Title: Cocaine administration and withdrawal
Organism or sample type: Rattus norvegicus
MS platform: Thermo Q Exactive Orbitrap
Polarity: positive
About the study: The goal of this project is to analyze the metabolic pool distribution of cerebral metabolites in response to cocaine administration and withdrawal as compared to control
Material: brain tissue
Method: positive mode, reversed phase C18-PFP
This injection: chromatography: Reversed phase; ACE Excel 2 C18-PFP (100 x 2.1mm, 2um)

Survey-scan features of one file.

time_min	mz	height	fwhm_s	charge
2.92	654.3	1.4e5	3	-
2.92	486.7	1.3e5	2	-
2.92	918.8	9.5e4	4	1
2.92	935.9	8.7e4	3	1
2.92	487.9	8.2e4	2	-
2.92	951.4	6.5e4	2	-
2.92	708.2	6.2e4	2	-
2.92	775.5	5.9e4	3	-
2.92	387.7	5.7e4	2	-
2.92	998.8	4.3e4	3	1
2.92	904.5	4.1e4	6	-
2.92	277.3	4.0e4	3	-
2.92	947.8	3.9e4	8	-
2.92	825.2	3.8e4	4	-
2.92	275.3	3.5e4	3	-
2.92	965.0	3.4e4	4	-
2.92	490.6	1.4e5	2	-
2.92	440.9	1.4e5	2	-
2.92	972.5	1.4e5	5	-
2.92	439.8	1.4e5	2	-
2.92	441.8	1.3e5	2	1
2.92	821.2	1.0e5	6	-
2.92	865.2	9.6e4	2	-
2.92	300.3	8.6e4	2	-
2.92	892.1	8.5e4	2	-
2.92	617.2	8.0e4	3	-
2.92	750.0	7.6e4	3	-
2.92	809.8	7.6e4	7	-
2.92	598.4	6.8e4	7	-
2.92	952.5	6.5e4	2	1
2.92	774.6	6.5e4	4	-
2.92	853.4	5.8e4	4	-
2.92	903.8	5.3e4	4	-
2.92	966.4	5.2e4	1	-
2.92	946.3	4.8e4	3	-
2.92	930.1	4.6e4	3	1
2.92	978.5	4.6e4	6	-
2.92	892.7	4.2e4	6	-
2.92	662.9	4.2e4	3	-
2.92	548.1	4.1e4	2	-
